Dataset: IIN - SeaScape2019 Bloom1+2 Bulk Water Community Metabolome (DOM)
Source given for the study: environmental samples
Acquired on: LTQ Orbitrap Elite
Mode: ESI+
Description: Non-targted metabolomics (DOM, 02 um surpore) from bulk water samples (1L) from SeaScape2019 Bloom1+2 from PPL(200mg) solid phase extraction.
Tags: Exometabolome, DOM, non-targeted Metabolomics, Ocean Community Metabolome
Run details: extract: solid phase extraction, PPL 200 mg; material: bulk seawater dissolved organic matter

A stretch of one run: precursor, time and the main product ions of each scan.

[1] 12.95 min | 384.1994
65.061(455)
105.945(477)
111.080(398)
115.075(497)
119.086(415)
135.081(985)
140.060(439)
140.108(834)
149.024(479)
149.096(513)
176.881(458)
177.882(468)
223.985(450)
235.184(690)
237.077(907)
245.873(435)
272.290(510)
287.325(482)
293.139(658)
321.171(687)
324.164(440)
331.192(644)
335.696(475)
338.181(746)
354.281(999)
366.281(768)
367.174(706)

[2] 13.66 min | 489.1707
149.019(32)
184.069(34)
207.060(22)
225.073(83)
235.096(38)
255.047(15)
257.078(75)
275.088(16)
323.145(41)
351.179(31)
373.088(167)
373.157(46)
391.134(79)
391.173(363)
403.098(33)
489.177(999)

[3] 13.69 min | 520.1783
149.023(524)
185.058(48)
193.049(603)
207.064(156)
208.067(113)
247.096(43)
249.074(47)
256.089(33)
293.101(593)
295.117(121)
296.120(164)
305.098(73)
306.102(86)
341.064(203)
385.091(763)
403.101(240)
403.171(44)
404.101(67)
404.174(261)
520.185(999)

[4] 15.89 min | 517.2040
104.107(245)
105.110(73)
117.057(42)
149.023(971)
150.027(291)
179.175(49)
184.073(593)
185.076(170)
186.078(154)
189.055(115)
190.058(60)
207.065(999)
208.068(656)
210.146(43)
253.106(214)
254.110(172)
259.229(42)
293.137(602)
294.141(982)
356.084(116)
359.071(46)
384.116(78)
402.125(96)
421.434(46)
442.159(113)
500.221(68)

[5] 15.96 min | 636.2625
149.023(196)
157.049(36)
189.054(67)
193.049(165)
194.051(31)
207.064(101)
233.080(39)
253.105(48)
255.047(129)
255.084(135)
256.048(54)
256.085(33)
293.137(466)
295.117(511)
305.098(101)
306.101(62)
307.116(63)
324.150(29)
341.065(26)
353.118(29)
353.156(63)
354.121(31)
354.157(77)
385.092(105)
403.096(38)
403.170(140)
404.176(254)
441.152(50)
443.133(76)
502.256(21)
519.183(149)
520.186(422)
529.205(30)
636.269(999)

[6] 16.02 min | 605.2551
69.070(21)
149.023(140)
157.084(20)
193.049(137)
199.074(22)
207.064(51)
217.086(59)
225.075(28)
235.097(18)
253.106(23)
255.047(19)
255.083(329)
261.113(30)
293.138(47)
295.117(62)
305.101(28)
323.145(74)
341.067(40)
351.144(38)
351.181(29)
353.156(164)
373.162(24)
377.122(158)
385.091(48)
391.135(81)
391.171(76)
403.099(41)
403.171(168)
427.140(19)
441.158(16)
471.163(31)
485.184(16)
489.180(263)
519.188(40)
529.204(26)
605.259(999)

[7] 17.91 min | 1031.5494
50.976(50)
98.016(50)
154.898(61)
292.755(56)
300.793(61)
424.826(55)
487.903(55)
492.704(59)
575.782(57)
650.278(62)
789.439(110)
815.153(63)
866.104(67)
879.856(65)
995.544(67)
1013.541(556)
1031.552(999)

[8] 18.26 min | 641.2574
509.214(317)
510.262(44)
519.237(65)
520.244(133)
521.215(53)
554.250(999)
569.274(58)
581.237(113)
597.268(68)
641.258(251)

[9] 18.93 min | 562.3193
85.101(155)
99.044(47)
177.054(88)
193.049(154)
207.065(466)
219.065(69)
237.075(810)
281.101(41)
293.101(199)
303.086(200)
309.096(51)
320.112(168)
321.096(44)
321.169(101)
325.127(120)
335.112(999)
352.137(61)
449.218(44)

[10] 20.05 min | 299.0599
63.047(664)
117.054(999)
121.065(578)
135.061(418)
163.911(743)
209.167(493)
252.255(494)
253.194(830)
285.029(870)
287.800(436)
295.976(585)

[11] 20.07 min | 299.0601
78.982(436)
102.854(415)
117.054(999)
121.021(382)
213.090(402)
243.296(485)
254.987(438)
269.085(458)
273.048(414)
285.030(374)

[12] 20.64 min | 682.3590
63.916(44)
115.086(291)
351.302(53)
369.312(45)
393.084(103)
525.179(329)
581.240(999)
637.305(205)

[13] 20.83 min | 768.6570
126.055(185)
184.073(40)
376.320(999)
377.325(48)
768.658(630)

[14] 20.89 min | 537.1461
64.894(328)
77.108(305)
105.998(355)
199.876(327)
260.200(384)
262.251(999)
263.253(424)
299.060(770)
300.059(910)
315.745(393)
347.080(358)
370.421(348)
391.753(397)

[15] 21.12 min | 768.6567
126.054(169)
376.320(999)
768.657(719)

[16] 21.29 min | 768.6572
126.054(151)
376.320(999)
768.658(738)

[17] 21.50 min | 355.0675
73.046(57)
91.057(999)
109.067(41)
114.073(140)
268.977(292)
285.008(654)
286.988(257)
303.019(448)
304.998(76)
355.068(698)

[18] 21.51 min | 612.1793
73.046(42)
91.057(509)
93.054(43)
114.073(67)
149.044(66)
167.055(326)
169.052(61)
221.084(66)
225.043(45)
239.094(533)
240.095(173)
241.091(265)
268.977(84)
270.975(62)
285.008(194)
286.009(79)
287.010(123)
288.986(61)
299.061(390)
300.061(177)
301.058(353)
303.019(126)
304.020(66)
305.018(108)
344.975(67)
346.973(84)
355.069(592)
356.069(371)
357.067(999)
373.079(134)
374.080(86)
375.077(240)
417.034(96)
418.993(57)
419.994(59)
420.992(190)

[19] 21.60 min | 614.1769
91.057(597)
92.056(97)
93.054(165)
114.073(123)
167.055(370)
169.051(204)
223.081(93)
239.094(484)
240.094(278)
241.091(496)
242.092(147)
270.973(120)
285.009(137)
286.008(117)
287.008(274)
288.985(101)
299.061(269)
300.061(184)
301.058(546)
302.060(126)
303.056(228)
304.019(105)
305.017(209)
346.969(107)
355.070(203)
356.068(275)
357.067(999)
358.067(400)
359.065(693)
375.075(218)
376.078(111)
377.073(175)
419.031(109)
420.991(201)
421.988(108)
422.988(224)

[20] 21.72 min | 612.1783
91.057(490)
114.073(100)
149.044(90)
167.055(437)
168.054(79)
169.052(72)
221.084(69)
239.094(613)
240.095(170)
241.091(320)
268.976(105)
269.979(52)
270.975(115)
285.008(241)
286.007(102)
286.988(53)
287.010(158)
288.985(76)
299.061(504)
300.062(203)
301.058(360)
303.019(157)
304.021(66)
305.018(146)
344.972(75)
346.974(90)
355.068(600)
356.069(380)
357.067(999)
373.079(133)
374.079(108)
375.076(215)
417.032(94)
418.997(71)
419.994(90)
420.993(275)

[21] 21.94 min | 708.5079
439.201(82)
495.264(999)
551.327(969)
607.389(323)

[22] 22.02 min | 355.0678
73.046(54)
91.057(999)
109.067(52)
114.073(165)
268.977(306)
285.009(681)
286.988(265)
303.019(470)
304.998(49)
355.069(715)

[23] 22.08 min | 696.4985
57.975(53)
67.916(49)
71.996(59)
94.901(53)
95.085(64)
167.800(52)
217.862(55)
257.041(68)
264.268(426)
311.295(361)
312.926(55)
318.300(53)
325.401(53)
357.727(56)
403.367(61)
419.051(54)
435.692(55)
486.464(86)
496.266(670)
497.270(954)
498.468(87)
505.140(53)
516.481(57)
551.328(64)
552.330(577)
553.332(999)
608.394(91)
609.395(405)
623.787(54)
652.539(56)
669.542(53)

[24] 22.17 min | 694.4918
439.202(121)
495.264(999)
551.326(744)
607.388(215)

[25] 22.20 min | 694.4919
439.200(102)
495.264(999)
551.326(743)
607.387(239)

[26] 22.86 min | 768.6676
126.055(151)
376.319(999)
768.659(584)

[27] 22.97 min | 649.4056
175.111(87)
307.109(159)
331.108(165)
363.170(575)
387.170(999)
419.234(85)
439.201(51)
443.231(49)
481.211(260)
495.265(225)
523.295(47)
537.274(960)
593.337(259)

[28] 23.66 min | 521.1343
71.082(48)
91.057(202)
126.931(42)
142.939(44)
149.045(163)
149.061(42)
167.055(530)
168.056(79)
169.052(174)
220.828(47)
222.806(48)
227.874(49)
239.093(65)
299.061(708)
300.060(335)
301.058(999)
343.131(89)
344.976(127)
345.977(86)
346.973(335)
355.925(56)
359.030(56)
360.024(55)
361.027(144)
365.046(49)
385.179(214)
404.409(46)
417.033(139)
418.794(49)
442.444(54)

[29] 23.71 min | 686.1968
91.057(394)
114.073(141)
149.044(79)
167.055(335)
168.054(54)
169.051(56)
221.083(52)
223.064(51)
225.042(256)
226.042(65)
227.021(56)
227.040(74)
239.094(452)
240.095(132)
241.091(161)
268.976(42)
285.008(82)
287.011(48)
299.060(189)
300.062(89)
301.059(141)
303.020(50)
305.017(44)
355.069(235)
356.070(142)
357.067(292)
359.027(857)
360.027(516)
361.025(999)
373.078(67)
375.077(66)
418.994(44)
420.992(97)
429.087(59)
430.088(52)
431.085(110)

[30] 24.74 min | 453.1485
193.032(44)
207.047(89)
234.070(49)
248.086(114)
249.093(210)
262.102(129)
263.109(60)
289.129(55)
290.135(75)
350.177(250)
368.188(49)
373.193(53)
412.124(53)
424.133(41)
425.133(228)
430.136(344)
448.145(999)
453.151(186)

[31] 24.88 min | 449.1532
96.112(42)
158.814(60)
350.888(44)
383.359(47)
403.120(186)
406.113(68)
408.132(104)
421.132(999)
426.139(528)
430.827(44)
439.145(66)
444.148(653)
449.156(169)

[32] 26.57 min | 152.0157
110.060(8)
124.076(8)
152.016(999)
